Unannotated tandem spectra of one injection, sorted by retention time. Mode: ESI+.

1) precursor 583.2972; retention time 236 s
135.075 [279]
136.042 [302]
181.061 [256]
270.094 [308]
320.692 [482]
327.123 [267]
355.180 [261]
375.207 [261]
377.367 [261]
388.409 [279]
399.424 [285]
448.068 [343]
516.184 [238]
525.291 [511]
526.278 [465]
567.335 [267]
581.308 [360]
583.290 [999]

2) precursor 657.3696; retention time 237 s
167.122 [78]
193.138 [74]
265.049 [96]
309.076 [74]
324.076 [114]
328.858 [80]
348.303 [85]
367.658 [80]
428.145 [83]
474.141 [83]
477.185 [78]
501.887 [83]
523.524 [76]
542.108 [90]
597.983 [83]
612.852 [87]
654.334 [89]
657.366 [999]

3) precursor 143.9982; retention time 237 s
88.956 [999]
97.957 [494]
98.958 [616]
106.962 [464]
114.949 [363]
116.931 [474]
124.974 [504]
130.979 [394]
133.975 [454]
134.947 [373]
135.966 [323]
139.170 [182]

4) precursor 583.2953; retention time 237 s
137.058 [694]
154.857 [463]
155.083 [505]
157.040 [547]
171.005 [452]
205.095 [463]
221.038 [558]
230.174 [484]
250.912 [473]
258.966 [473]
329.880 [537]
338.279 [515]
479.273 [515]
525.283 [999]
526.293 [883]
526.349 [473]
537.211 [526]
558.837 [568]

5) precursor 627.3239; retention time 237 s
161.118 [251]
208.053 [251]
255.160 [220]
259.046 [214]
283.053 [241]
316.157 [282]
317.073 [246]
334.864 [246]
337.065 [293]
357.191 [235]
365.073 [220]
386.886 [220]
421.220 [235]
464.723 [277]
569.301 [366]
611.321 [466]
625.270 [235]
627.319 [999]

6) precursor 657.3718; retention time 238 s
155.918 [79]
186.047 [88]
267.093 [65]
277.113 [58]
380.114 [53]
387.179 [61]
424.844 [71]
462.535 [79]
463.939 [89]
500.160 [53]
510.862 [104]
528.184 [58]
564.979 [82]
595.317 [72]
597.264 [56]
618.763 [87]
627.111 [69]
657.367 [999]

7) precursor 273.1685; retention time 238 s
52.051 [360]
113.941 [385]
120.954 [434]
126.040 [393]
145.022 [336]
145.082 [360]
159.075 [385]
164.972 [336]
171.034 [459]
184.110 [377]
198.935 [344]
200.041 [401]
230.959 [369]
231.095 [401]
234.952 [393]
252.952 [557]
254.165 [385]
273.166 [999]

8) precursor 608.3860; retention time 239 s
128.973 [840]
129.065 [872]
134.090 [729]
142.085 [872]
150.119 [809]
279.126 [682]
282.989 [951]
302.100 [745]
314.191 [698]
320.154 [793]
327.925 [999]
436.368 [745]
439.022 [682]
477.333 [729]
494.930 [714]
539.038 [761]
584.835 [777]
594.609 [904]

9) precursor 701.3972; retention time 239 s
169.016 [153]
201.088 [160]
221.106 [163]
232.006 [160]
239.135 [163]
240.015 [156]
347.880 [173]
399.777 [211]
472.821 [184]
499.773 [217]
524.899 [184]
535.208 [166]
619.560 [180]
665.341 [173]
668.448 [187]
699.271 [156]
699.891 [156]
701.391 [999]

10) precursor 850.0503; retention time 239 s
154.999 [230]
248.026 [197]
280.962 [193]
354.165 [201]
359.942 [197]
492.055 [185]
495.010 [205]
499.884 [238]
501.766 [197]
675.968 [266]
676.114 [181]
684.969 [189]
695.243 [193]
731.896 [197]
758.745 [254]
808.003 [999]
808.224 [185]
808.967 [189]

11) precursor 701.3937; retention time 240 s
105.940 [120]
122.078 [140]
205.038 [126]
229.152 [143]
240.148 [148]
321.208 [140]
337.109 [131]
346.124 [165]
361.027 [185]
381.667 [129]
387.062 [148]
421.775 [143]
435.197 [123]
451.496 [126]
552.766 [129]
641.392 [123]
699.360 [143]
701.396 [999]

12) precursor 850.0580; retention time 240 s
160.994 [253]
245.932 [311]
267.200 [294]
274.978 [259]
313.233 [235]
354.958 [282]
360.982 [270]
451.952 [253]
452.936 [306]
519.188 [253]
529.991 [259]
590.509 [247]
648.811 [235]
695.878 [294]
701.955 [300]
808.003 [999]
808.094 [247]
809.003 [323]

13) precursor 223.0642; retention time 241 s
81.913 [333]
97.009 [274]
151.022 [247]
153.000 [263]
155.980 [242]
161.957 [301]
164.962 [263]
174.977 [290]
180.975 [258]
183.030 [242]
190.997 [999]
191.998 [279]
194.998 [349]
196.976 [462]
207.030 [435]
209.013 [693]
210.008 [301]
211.000 [306]

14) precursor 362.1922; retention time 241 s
123.040 [571]
145.953 [842]
164.026 [999]
171.994 [599]
177.136 [842]
181.045 [571]
199.069 [757]
201.952 [614]
208.061 [728]
212.939 [628]
213.038 [699]
221.041 [628]
243.164 [614]
263.982 [571]
278.863 [871]
288.863 [614]
330.891 [671]
341.141 [628]

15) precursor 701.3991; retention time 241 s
205.095 [86]
211.110 [114]
260.129 [88]
350.998 [134]
355.086 [86]
418.791 [98]
501.530 [102]
505.193 [108]
513.833 [84]
531.919 [98]
537.940 [96]
543.724 [94]
565.215 [86]
590.137 [100]
590.779 [122]
606.253 [86]
614.753 [86]
701.391 [999]

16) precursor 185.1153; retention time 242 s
97.961 [443]
107.962 [546]
115.968 [731]
116.934 [505]
116.972 [330]
124.973 [999]
133.976 [649]
134.950 [463]
138.965 [319]
142.982 [546]
156.972 [618]
158.970 [371]
158.987 [381]
170.099 [330]
171.112 [330]
172.968 [433]
174.983 [443]
176.985 [453]

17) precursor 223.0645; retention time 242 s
105.072 [231]
115.062 [239]
118.997 [314]
134.950 [252]
137.010 [206]
143.084 [202]
153.034 [215]
169.043 [235]
172.010 [206]
178.964 [210]
190.999 [516]
192.000 [607]
197.970 [223]
207.032 [719]
208.041 [206]
209.011 [999]
210.017 [363]
214.985 [239]

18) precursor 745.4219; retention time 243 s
96.921 [155]
166.105 [205]
202.130 [148]
226.078 [180]
328.188 [145]
363.153 [155]
383.292 [152]
410.850 [148]
424.725 [173]
437.811 [148]
470.295 [169]
472.821 [180]
544.457 [201]
569.734 [159]
599.331 [173]
683.325 [201]
694.819 [169]
745.421 [999]

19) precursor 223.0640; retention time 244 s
118.998 [238]
120.965 [155]
122.054 [171]
130.927 [159]
138.985 [168]
151.032 [444]
164.990 [159]
166.952 [159]
169.035 [260]
170.961 [159]
189.023 [225]
191.000 [970]
191.998 [279]
193.003 [250]
193.937 [165]
199.930 [323]
207.030 [498]
209.011 [999]

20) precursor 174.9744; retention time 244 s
99.937 [227]
116.934 [393]
120.957 [223]
122.952 [237]
133.982 [223]
138.947 [445]
138.956 [241]
138.964 [350]
140.957 [417]
145.068 [232]
148.942 [232]
156.940 [199]
156.966 [412]
157.963 [218]
164.010 [194]
171.049 [241]
172.968 [246]
174.973 [999]

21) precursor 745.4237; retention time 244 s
127.067 [140]
185.058 [146]
198.026 [132]
198.124 [124]
203.115 [127]
210.094 [122]
218.098 [122]
303.127 [113]
328.134 [122]
498.764 [124]
519.745 [116]
526.910 [116]
560.182 [122]
573.599 [122]
615.754 [140]
653.764 [119]
669.090 [132]
745.417 [999]

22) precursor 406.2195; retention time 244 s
89.001 [806]
152.118 [929]
158.076 [683]
165.066 [701]
175.056 [999]
177.110 [894]
181.082 [981]
207.073 [736]
216.091 [719]
235.099 [806]
255.102 [753]
271.167 [894]
272.098 [789]
285.120 [876]
288.890 [876]
334.198 [753]
370.871 [701]
394.199 [946]

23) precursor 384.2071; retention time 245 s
133.081 [648]
154.081 [688]
169.073 [702]
179.065 [648]
189.045 [999]
194.952 [864]
203.010 [635]
239.083 [621]
257.934 [688]
259.075 [635]
262.859 [716]
297.034 [810]
298.974 [648]
309.066 [783]
317.190 [661]
322.192 [675]
330.956 [648]
331.217 [878]

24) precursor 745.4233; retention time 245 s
132.108 [162]
146.094 [123]
167.065 [132]
208.030 [123]
298.197 [138]
344.997 [123]
375.997 [126]
376.205 [112]
405.138 [179]
409.416 [185]
491.226 [118]
502.956 [123]
518.219 [153]
528.902 [129]
558.832 [112]
614.748 [162]
616.751 [165]
745.419 [999]

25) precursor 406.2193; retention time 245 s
95.088 [981]
117.078 [928]
120.048 [874]
185.110 [928]
217.124 [820]
223.933 [803]
284.845 [803]
323.221 [820]
326.982 [999]
333.243 [803]
333.926 [820]
336.897 [839]
340.230 [839]
340.986 [820]
341.247 [963]
352.128 [856]
358.063 [803]
403.208 [874]

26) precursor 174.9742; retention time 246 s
106.989 [379]
113.967 [361]
114.066 [592]
115.006 [453]
116.968 [435]
120.952 [351]
122.955 [462]
134.943 [351]
138.946 [990]
138.967 [351]
139.010 [361]
140.952 [444]
145.072 [490]
147.000 [583]
158.976 [462]
160.062 [379]
170.963 [481]
174.974 [999]

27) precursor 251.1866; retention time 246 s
107.137 [169]
111.979 [131]
140.982 [151]
147.028 [166]
149.049 [175]
158.101 [140]
158.932 [131]
165.898 [137]
173.091 [128]
180.919 [154]
191.014 [131]
191.107 [186]
196.931 [172]
198.931 [344]
204.941 [181]
208.935 [128]
223.062 [140]
234.946 [999]

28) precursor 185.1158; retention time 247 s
97.955 [271]
118.968 [236]
122.970 [271]
124.973 [205]
125.967 [225]
130.981 [205]
133.019 [220]
133.979 [999]
139.011 [287]
139.048 [205]
142.988 [522]
147.012 [246]
152.948 [236]
154.954 [302]
156.968 [225]
157.973 [220]
173.094 [312]
174.964 [220]

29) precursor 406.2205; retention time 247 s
111.043 [757]
129.099 [671]
158.924 [699]
161.125 [757]
187.057 [757]
220.902 [699]
240.003 [699]
253.916 [699]
275.077 [785]
290.999 [785]
291.916 [814]
294.927 [999]
299.204 [728]
303.121 [771]
359.246 [699]
371.097 [771]
389.232 [699]
406.215 [685]

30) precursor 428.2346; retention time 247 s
106.047 [723]
135.038 [844]
153.059 [706]
153.988 [758]
186.042 [775]
214.134 [706]
221.000 [810]
269.173 [810]
273.000 [689]
276.941 [706]
277.103 [827]
283.103 [706]
286.088 [861]
310.087 [706]
315.048 [706]
323.228 [999]
330.859 [999]
342.236 [775]

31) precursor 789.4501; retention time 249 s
154.000 [320]
220.058 [387]
227.146 [292]
275.114 [306]
391.826 [340]
406.973 [333]
430.155 [387]
447.806 [313]
470.088 [347]
494.081 [320]
499.977 [428]
521.701 [292]
549.559 [387]
592.753 [313]
610.289 [279]
638.480 [285]
717.560 [313]
789.440 [999]

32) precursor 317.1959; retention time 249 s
113.995 [380]
117.069 [405]
120.028 [413]
140.921 [347]
177.009 [388]
184.964 [338]
195.989 [355]
201.040 [347]
204.918 [462]
208.168 [355]
225.044 [999]
230.883 [380]
242.093 [421]
245.066 [388]
279.102 [338]
281.032 [429]
284.010 [363]
299.892 [454]

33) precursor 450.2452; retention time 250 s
114.953 [838]
133.030 [854]
151.114 [999]
152.064 [870]
157.090 [951]
182.022 [741]
195.052 [983]
207.062 [854]
241.907 [886]
257.069 [790]
297.964 [870]
320.909 [806]
336.131 [934]
339.142 [757]
350.094 [822]
356.875 [983]
447.230 [806]
447.727 [854]

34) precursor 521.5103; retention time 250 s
95.008 [582]
155.979 [714]
166.028 [648]
175.989 [637]
209.973 [582]
255.973 [626]
279.016 [549]
306.958 [571]
312.122 [560]
314.998 [560]
320.913 [999]
330.382 [593]
335.851 [670]
390.068 [593]
398.863 [593]
413.943 [604]
426.267 [626]
518.368 [659]

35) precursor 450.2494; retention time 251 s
78.018 [591]
107.083 [530]
125.096 [571]
144.078 [612]
165.089 [601]
189.034 [479]
195.035 [601]
217.092 [642]
242.034 [560]
282.117 [642]
288.718 [550]
311.956 [571]
319.034 [540]
387.203 [489]
397.197 [622]
420.514 [520]
434.857 [662]
450.248 [999]

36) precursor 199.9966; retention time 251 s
97.040 [448]
108.092 [422]
121.013 [448]
122.948 [689]
136.948 [456]
138.956 [448]
140.960 [405]
141.048 [431]
141.077 [482]
142.982 [413]
152.955 [448]
154.961 [465]
156.971 [491]
158.978 [999]
166.901 [439]
174.975 [810]
175.072 [439]
192.982 [456]

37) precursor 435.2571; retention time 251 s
124.057 [431]
127.078 [568]
133.088 [458]
135.042 [495]
147.828 [578]
215.092 [504]
225.038 [467]
237.002 [440]
242.189 [449]
263.007 [568]
264.907 [449]
265.039 [504]
326.156 [596]
376.907 [614]
378.859 [449]
378.975 [449]
381.896 [486]
435.262 [999]

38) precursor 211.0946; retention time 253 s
104.960 [999]
106.964 [515]
123.077 [473]
124.972 [915]
125.016 [484]
133.978 [967]
136.946 [505]
138.959 [505]
141.089 [494]
142.818 [599]
143.982 [599]
146.022 [589]
151.024 [526]
152.969 [484]
153.024 [484]
155.073 [473]
163.972 [631]
178.887 [641]

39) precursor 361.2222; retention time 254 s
102.987 [295]
120.954 [319]
133.101 [313]
141.027 [367]
165.972 [295]
170.932 [283]
203.938 [283]
218.101 [337]
220.014 [385]
233.022 [307]
242.056 [355]
248.937 [313]
251.195 [307]
276.990 [301]
287.971 [325]
339.402 [421]
343.226 [289]
361.218 [999]

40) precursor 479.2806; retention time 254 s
107.083 [401]
115.090 [421]
167.081 [441]
205.169 [382]
214.128 [607]
217.080 [382]
255.048 [431]
290.057 [421]
294.214 [411]
302.774 [519]
314.914 [509]
353.267 [470]
379.080 [470]
380.254 [411]
436.813 [401]
448.214 [450]
453.061 [401]
479.276 [999]

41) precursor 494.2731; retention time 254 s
86.005 [318]
111.077 [423]
128.878 [384]
129.065 [331]
143.094 [370]
145.022 [351]
206.087 [377]
221.139 [364]
227.107 [331]
265.966 [364]
268.981 [331]
273.194 [324]
357.097 [324]
406.833 [318]
430.275 [364]
460.937 [337]
491.742 [351]
494.272 [999]

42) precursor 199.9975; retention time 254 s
114.047 [301]
117.002 [289]
122.947 [289]
140.963 [307]
142.953 [295]
145.022 [295]
146.997 [313]
147.176 [289]
152.951 [343]
156.962 [999]
156.971 [596]
158.969 [777]
162.915 [319]
170.096 [289]
174.978 [470]
175.968 [301]
187.030 [301]
189.042 [349]

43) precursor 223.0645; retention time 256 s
118.999 [209]
138.964 [121]
151.023 [322]
152.019 [141]
162.974 [209]
169.037 [231]
170.062 [115]
178.966 [118]
180.979 [138]
190.999 [999]
191.996 [163]
193.000 [115]
194.997 [140]
196.974 [337]
207.031 [303]
209.012 [797]
210.012 [325]
211.011 [143]

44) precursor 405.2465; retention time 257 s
120.033 [281]
124.057 [315]
132.060 [260]
159.082 [276]
176.073 [287]
189.045 [315]
191.151 [260]
197.004 [281]
219.062 [265]
236.048 [320]
262.878 [281]
283.180 [265]
309.986 [287]
313.916 [326]
331.009 [447]
369.016 [309]
370.025 [270]
405.243 [999]

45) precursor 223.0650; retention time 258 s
119.001 [179]
128.067 [131]
138.969 [133]
147.033 [122]
156.976 [115]
159.085 [122]
164.090 [145]
164.947 [118]
164.983 [129]
178.967 [118]
190.999 [850]
192.996 [174]
196.974 [378]
207.031 [778]
208.033 [122]
209.010 [999]
210.009 [305]
211.007 [194]

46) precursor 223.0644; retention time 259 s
118.995 [190]
133.015 [172]
133.042 [180]
145.049 [214]
151.022 [224]
161.027 [156]
178.964 [303]
180.975 [196]
191.000 [728]
192.005 [274]
193.009 [156]
196.971 [295]
207.034 [662]
208.034 [219]
209.013 [999]
210.012 [509]
211.006 [196]
214.984 [222]

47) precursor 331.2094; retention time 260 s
120.077 [134]
126.944 [159]
133.095 [154]
142.977 [159]
144.107 [137]
153.024 [148]
155.048 [140]
158.937 [151]
191.032 [140]
192.947 [145]
197.945 [142]
201.080 [151]
207.059 [140]
210.123 [131]
233.019 [151]
323.223 [140]
329.212 [168]
331.209 [999]

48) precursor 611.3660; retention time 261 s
126.105 [803]
138.117 [999]
203.053 [737]
211.113 [835]
214.038 [688]
224.061 [753]
273.152 [835]
280.186 [721]
321.023 [917]
361.174 [999]
366.275 [737]
375.796 [966]
408.383 [786]
425.188 [704]
457.154 [966]
495.019 [721]
495.957 [737]
509.219 [737]

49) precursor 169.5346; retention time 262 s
61.070 [519]
107.044 [471]
114.047 [403]
114.949 [355]
116.934 [999]
123.089 [442]
132.964 [490]
133.010 [384]
133.097 [432]
133.959 [355]
134.968 [423]
135.017 [355]
136.010 [413]
150.970 [327]
151.025 [346]
152.951 [451]
165.051 [423]
166.054 [509]

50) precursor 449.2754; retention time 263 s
91.058 [647]
128.125 [774]
133.092 [732]
135.085 [647]
154.047 [816]
176.990 [689]
191.126 [999]
201.122 [675]
209.003 [760]
224.124 [661]
282.073 [689]
318.087 [760]
338.154 [928]
345.030 [802]
354.902 [886]
408.282 [886]
409.090 [675]
419.166 [703]

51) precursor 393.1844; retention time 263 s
119.087 [464]
140.919 [535]
176.982 [473]
179.109 [491]
191.061 [859]
197.129 [570]
208.070 [517]
221.050 [464]
222.973 [438]
227.050 [456]
229.071 [456]
243.130 [561]
249.098 [526]
271.115 [482]
307.147 [999]
325.944 [561]
364.876 [482]
368.875 [482]

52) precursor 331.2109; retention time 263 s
106.071 [46]
114.957 [41]
114.991 [56]
144.042 [46]
144.850 [42]
178.095 [41]
183.032 [45]
199.074 [53]
210.833 [41]
213.102 [44]
215.126 [41]
223.068 [47]
225.038 [91]
270.741 [53]
273.173 [41]
313.196 [69]
329.193 [104]
331.208 [999]

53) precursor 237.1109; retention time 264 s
132.051 [394]
133.924 [403]
134.944 [368]
136.948 [421]
144.001 [421]
161.072 [394]
161.090 [491]
162.063 [447]
167.061 [701]
183.916 [447]
188.979 [430]
198.927 [386]
212.027 [412]
217.939 [394]
218.894 [473]
219.077 [473]
234.271 [394]
234.954 [999]

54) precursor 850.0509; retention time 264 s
121.085 [362]
143.113 [312]
299.930 [281]
339.113 [293]
353.204 [269]
386.042 [281]
431.952 [275]
450.107 [368]
480.976 [300]
504.902 [387]
563.967 [287]
635.323 [387]
648.300 [319]
675.978 [325]
676.084 [281]
785.352 [319]
807.992 [999]
846.907 [325]

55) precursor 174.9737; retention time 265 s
59.921 [260]
98.977 [260]
116.931 [408]
119.846 [352]
129.016 [324]
131.084 [289]
134.941 [535]
136.955 [331]
138.947 [338]
138.956 [281]
138.997 [317]
140.947 [289]
140.968 [345]
147.873 [310]
153.061 [359]
156.962 [999]
156.980 [331]
157.958 [281]

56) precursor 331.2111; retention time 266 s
113.061 [232]
120.085 [236]
135.012 [232]
174.904 [214]
174.933 [219]
176.076 [245]
187.931 [236]
210.002 [227]
218.086 [285]
224.055 [241]
226.045 [437]
229.071 [232]
243.000 [219]
260.933 [210]
281.049 [241]
288.160 [227]
329.190 [879]
331.208 [999]

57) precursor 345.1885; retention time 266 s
99.899 [380]
121.059 [270]
124.119 [300]
141.027 [245]
148.045 [405]
157.100 [276]
270.977 [288]
271.160 [300]
272.987 [270]
273.172 [999]
274.173 [294]
293.948 [257]
313.979 [306]
317.162 [257]
318.136 [257]
328.159 [288]
329.200 [380]
345.187 [643]

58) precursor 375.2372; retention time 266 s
111.043 [226]
114.996 [245]
117.985 [297]
136.056 [245]
146.978 [245]
151.004 [221]
207.025 [240]
213.110 [254]
217.080 [240]
272.853 [236]
272.890 [283]
278.004 [236]
286.092 [236]
289.076 [226]
305.087 [245]
329.067 [288]
356.890 [273]
375.234 [999]

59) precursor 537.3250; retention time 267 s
151.039 [252]
151.092 [189]
168.828 [216]
171.111 [189]
198.068 [193]
222.000 [185]
224.121 [228]
237.073 [220]
285.033 [208]
285.077 [205]
298.036 [212]
311.184 [197]
359.148 [236]
401.325 [248]
451.483 [201]
481.011 [193]
534.344 [212]
537.325 [999]

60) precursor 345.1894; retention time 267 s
129.149 [242]
135.093 [242]
139.109 [258]
176.979 [279]
178.966 [289]
183.778 [273]
190.999 [252]
207.044 [279]
215.151 [252]
225.119 [242]
227.090 [368]
233.176 [242]
254.106 [284]
269.921 [263]
270.915 [242]
273.167 [999]
287.014 [279]
345.188 [620]

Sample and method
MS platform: maXis
This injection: run type: blank
Title: ICBG Stuffs Upload
Keywords: proteomics
